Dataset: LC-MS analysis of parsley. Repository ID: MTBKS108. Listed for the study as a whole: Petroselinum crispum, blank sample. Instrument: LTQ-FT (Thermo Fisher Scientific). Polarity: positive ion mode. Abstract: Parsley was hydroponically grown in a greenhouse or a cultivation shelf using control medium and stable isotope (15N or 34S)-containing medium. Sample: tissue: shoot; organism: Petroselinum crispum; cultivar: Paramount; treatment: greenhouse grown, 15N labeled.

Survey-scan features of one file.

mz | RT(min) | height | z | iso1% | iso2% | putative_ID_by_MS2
198.097 | 20.08 | 1.4e4 | - | - | - |
481.204 | 20.38 | 5.1e4 | - | - | - |
316.160 | 20.67 | 7.7e4 | - | - | - |
172.169 | 20.67 | 3.4e4 | - | - | - |
324.207 | 20.67 | 3.3e4 | - | - | - |
186.076 | 20.67 | 5.5e3 | - | - | - |
210.061 | 20.91 | 1.8e5 | - | - | - |
183.078 | 20.91 | 7.5e4 | 1 | 13 | - |
680.211 | 20.91 | 5.7e3 | - | - | - |
314.144 | 21.19 | 1.1e5 | - | - | - |
284.170 | 21.49 | 1.4e4 | - | - | - |
535.352 | 21.49 | 7.2e3 | - | - | - |
256.139 | 21.76 | 8.4e4 | - | - | - |
371.204 | 21.76 | 6.1e4 | - | - | - |
277.068 | 21.76 | 3.7e4 | - | - | - |
475.215 | 22.05 | 1.0e4 | - | - | - |
225.042 | 22.05 | 9.4e3 | - | - | - |
436.340 | 22.35 | 1.3e4 | - | - | - |
406.133 | 22.35 | 1.0e4 | - | - | - |
226.128 | 22.65 | 7.8e4 | - | - | - |
198.097 | 22.65 | 7.6e3 | - | - | - |
325.210 | 22.65 | 6.0e3 | - | - | - |
310.074 | 22.95 | 5.6e4 | - | - | - |
307.079 | 23.29 | 8.7e4 | - | - | - |
394.169 | 23.29 | 1.0e4 | - | - | - |
201.074 | 23.29 | 4.5e3 | - | - | - |
304.248 | 23.62 | 9.3e3 | - | - | - |
231.148 | 23.92 | 1.3e4 | - | - | - |
282.118 | 24.25 | 2.4e4 | - | - | - |
254.087 | 24.25 | 1.5e4 | - | - | - |
383.203 | 24.55 | 1.7e5 | - | - | - |
133.099 | 24.55 | 8.6e4 | - | - | - |
497.270 | 24.55 | 5.7e4 | - | - | - |
475.215 | 24.55 | 3.8e4 | - | - | - |
205.071 | 24.55 | 6.7e3 | - | - | - |
174.125 | 24.81 | 5.0e4 | - | - | - |
243.148 | 24.81 | 4.5e4 | - | - | - |
183.078 | 25.08 | 3.6e5 | - | - | - |
371.203 | 25.08 | 3.8e4 | - | - | - |
445.240 | 25.35 | 2.0e5 | - | - | - |
704.224 | 25.61 | 3.0e4 | - | - | - |
543.112 | 25.91 | 4.0e5 | - | - | - |
358.207 | 25.91 | 2.2e5 | 1 | 15 | - |
270.154 | 25.91 | 6.6e4 | - | - | - |
296.170 | 25.91 | 2.0e4 | - | - | - |
496.166 | 26.21 | 1.3e4 | - | - | - |
351.105 | 26.51 | 2.2e5 | 1 | 13 | - |
330.175 | 26.51 | 1.8e5 | - | - | - |
268.139 | 26.51 | 6.3e4 | - | - | - |
313.149 | 26.51 | 6.0e4 | - | - | - |
335.131 | 26.51 | 4.6e4 | - | - | - |
282.154 | 26.82 | 9.9e4 | - | - | - | C11H24NO7+
253.128 | 26.82 | 1.7e4 | - | - | - |
303.084 | 26.82 | 1.6e4 | - | - | - |
394.170 | 27.12 | 2.3e5 | 1 | 17 | - |
314.144 | 27.12 | 1.3e5 | - | - | - |
298.149 | 27.12 | 5.8e4 | - | - | - |
312.165 | 27.12 | 4.8e4 | - | - | - |
201.076 | 27.12 | 7.9e3 | - | - | - |
232.980 | 27.12 | 7.0e3 | - | - | - |
414.197 | 27.42 | 7.9e4 | - | - | - |
385.170 | 27.42 | 2.0e4 | - | - | - |
310.186 | 27.42 | 1.4e4 | - | - | - |
294.263 | 27.42 | 7.7e3 | - | - | - |
328.196 | 27.72 | 3.3e5 | - | - | - |
239.058 | 27.72 | 2.1e5 | - | - | - |
329.159 | 27.72 | 7.2e4 | - | - | - |
284.170 | 27.72 | 5.7e4 | - | - | - |
300.165 | 28.02 | 6.9e5 | - | - | - |
364.196 | 28.02 | 4.6e4 | - | - | - |
334.149 | 28.02 | 4.4e4 | - | - | - |
363.165 | 28.32 | 7.5e4 | - | - | - |
267.144 | 28.32 | 5.4e4 | - | - | - |
367.196 | 28.32 | 4.2e4 | - | - | - |
279.160 | 28.32 | 7.4e3 | - | - | - |
382.206 | 28.63 | 3.9e5 | - | - | - | C16H32NO9+
416.214 | 28.63 | 3.2e4 | - | - | - |
354.212 | 28.93 | 1.2e5 | - | - | - |
531.256 | 28.93 | 6.4e4 | - | - | - |
399.186 | 28.93 | 5.2e4 | - | - | - |
224.186 | 28.93 | 8.1e3 | - | - | - |
457.192 | 29.20 | 5.5e4 | - | - | - |
364.196 | 29.20 | 4.1e4 | - | - | - |
342.212 | 29.50 | 8.8e4 | - | - | - |
380.191 | 29.50 | 5.7e4 | - | - | - |
463.230 | 29.81 | 6.4e5 | - | - | - |
167.083 | 29.81 | 4.6e5 | - | - | - |
335.110 | 29.81 | 1.0e5 | - | - | - |
383.167 | 29.81 | 1.0e5 | - | - | - |
208.110 | 29.81 | 8.9e4 | - | - | - |
319.136 | 29.81 | 4.7e4 | - | - | - |
314.180 | 30.06 | 2.6e5 | - | - | - |
372.186 | 30.06 | 9.1e4 | - | - | - |
297.154 | 30.06 | 6.9e4 | - | - | - |
555.185 | 30.06 | 2.9e4 | - | - | - |
370.170 | 30.37 | 9.8e4 | - | - | - |
335.134 | 30.37 | 4.6e4 | - | - | - |
328.159 | 30.37 | 4.6e4 | - | - | - |
353.143 | 30.37 | 3.5e4 | - | - | - |
299.112 | 30.37 | 1.7e4 | - | - | - |
382.207 | 30.67 | 4.6e5 | 1 | 17 | - |
497.221 | 30.67 | 1.2e5 | - | - | - |
450.159 | 30.67 | 7.4e4 | - | - | - |
514.248 | 30.67 | 6.4e4 | - | - | - |
350.180 | 30.67 | 3.7e4 | - | - | - |
479.209 | 30.67 | 2.9e4 | - | - | - |
347.170 | 30.98 | 6.0e4 | - | - | - |
457.227 | 30.98 | 4.9e4 | - | - | - |
428.213 | 30.98 | 4.0e4 | - | - | - |
282.154 | 30.98 | 2.7e4 | - | - | - |
368.227 | 31.27 | 1.7e5 | - | - | - |
279.158 | 31.27 | 6.6e3 | - | - | - |
413.201 | 31.58 | 1.1e5 | - | - | - |
339.092 | 31.58 | 8.7e4 | - | - | - |
294.263 | 31.58 | 1.3e4 | - | - | - |
355.128 | 31.88 | 3.5e4 | - | - | - |
455.210 | 31.88 | 9.0e3 | - | - | - |
480.171 | 32.18 | 1.1e5 | - | - | - |
339.201 | 32.18 | 8.4e4 | - | - | - |
368.191 | 32.18 | 4.9e4 | - | - | - |
366.213 | 32.45 | 1.8e5 | - | - | - |
496.239 | 32.45 | 8.7e4 | - | - | - |
414.197 | 32.45 | 3.2e4 | - | - | - |
409.147 | 32.75 | 3.4e5 | - | - | - |
384.186 | 32.75 | 1.9e5 | - | - | - |
368.153 | 32.75 | 1.8e4 | - | - | - |
364.196 | 33.03 | 1.0e6 | - | - | - |
468.207 | 33.03 | 1.7e5 | - | - | - |
347.170 | 33.03 | 1.7e5 | - | - | - |
525.217 | 33.03 | 7.0e4 | - | - | - |
542.245 | 33.03 | 5.4e4 | - | - | - |
442.192 | 33.33 | 4.8e5 | - | - | - | C17H32NO12+
339.092 | 33.33 | 1.0e5 | - | - | - |
281.159 | 33.33 | 4.2e4 | - | - | - |
470.223 | 33.33 | 1.5e4 | - | - | - |
396.186 | 33.63 | 7.2e4 | - | - | - |
361.149 | 33.63 | 5.5e4 | - | - | - |
325.185 | 33.94 | 3.0e5 | - | - | - |
380.191 | 34.24 | 6.5e4 | - | - | - |
468.207 | 34.50 | 9.1e5 | 1 | 22 | - |
500.269 | 34.50 | 6.8e4 | - | - | - |
489.137 | 34.50 | 6.5e4 | - | - | - |
366.212 | 35.04 | 7.3e5 | 1 | 17 | - |
339.092 | 35.04 | 3.1e5 | - | - | - |
454.228 | 35.04 | 2.2e5 | - | - | - |
433.170 | 35.04 | 1.4e5 | - | - | - |
506.186 | 35.04 | 1.0e5 | - | - | - |
331.175 | 35.04 | 3.8e4 | - | - | - |
324.164 | 35.34 | 2.9e4 | - | - | - |
405.211 | 35.63 | 1.6e4 | - | - | - |
184.090 | 35.93 | 9.5e3 | - | - | - |
497.200 | 36.24 | 5.9e5 | - | - | - |
476.177 | 36.24 | 1.8e5 | - | - | - |
524.233 | 36.24 | 7.1e4 | - | - | - |
542.244 | 36.24 | 5.5e4 | - | - | - |
360.150 | 36.24 | 7.8e3 | - | - | - |
476.270 | 36.47 | 3.1e6 | - | - | - |
398.202 | 36.47 | 9.9e5 | - | - | - |
496.239 | 36.47 | 1.3e5 | - | - | - |
481.225 | 36.47 | 9.1e4 | - | - | - |
611.161 | 36.74 | 2.6e6 | - | - | - | C27H31O16+
509.221 | 36.74 | 2.7e4 | - | - | - |
485.223 | 36.98 | 6.6e5 | 1 | 21 | - |
502.250 | 36.98 | 1.8e5 | - | - | - |
477.180 | 36.98 | 4.6e4 | - | - | - |
641.171 | 37.25 | 2.0e6 | - | - | - | Isorhamnetin-3,7-di-O-glucoside, C28H32O17 [M+H]+
643.177 | 37.25 | 1.6e5 | - | - | - |
364.197 | 37.25 | 3.4e4 | - | - | - |
595.166 | 37.54 | 4.6e6 | - | - | - | C27H31O15+
450.197 | 37.54 | 5.0e5 | - | - | - |
480.244 | 37.82 | 8.0e5 | - | - | - |
541.226 | 37.82 | 3.7e5 | - | - | - |
283.154 | 37.82 | 7.5e4 | - | - | - |
697.161 | 38.09 | 1.5e6 | 1 | 31 | - |
538.286 | 38.09 | 3.9e5 | - | - | - |
295.102 | 38.09 | 1.1e5 | - | - | - |
536.199 | 38.09 | 4.0e4 | - | - | - |
387.201 | 38.38 | 6.3e5 | - | - | - |
441.233 | 38.38 | 5.4e5 | - | - | - |
482.259 | 38.38 | 3.5e5 | - | - | - |
309.191 | 38.38 | 2.8e5 | - | - | - |
521.202 | 38.68 | 8.1e5 | 1 | 29 | - |
344.134 | 38.68 | 5.6e5 | - | - | - |
556.239 | 38.68 | 3.8e5 | - | - | - |
452.213 | 38.68 | 3.1e5 | - | - | - |
295.157 | 38.68 | 1.5e5 | - | - | - |
348.202 | 38.68 | 1.3e5 | - | - | - |
313.165 | 38.68 | 2.7e4 | - | - | - |
690.625 | 38.68 | 2.3e4 | - | - | - |
406.243 | 38.90 | 4.6e5 | - | - | - |
209.153 | 38.90 | 1.2e5 | - | - | - |
382.207 | 38.90 | 9.0e4 | - | - | - |
690.633 | 38.90 | 2.6e4 | - | - | - |
801.223 | 39.13 | 1.6e6 | - | - | - | C38H41O19+
333.191 | 39.13 | 1.7e5 | - | - | - |
207.159 | 39.13 | 1.2e4 | - | - | - |
697.161 | 39.42 | 2.5e6 | 1 | 34 | 9 |
526.249 | 39.42 | 2.1e5 | - | - | - |
507.210 | 39.42 | 2.5e4 | - | - | - |
387.201 | 39.72 | 1.5e6 | - | - | - |
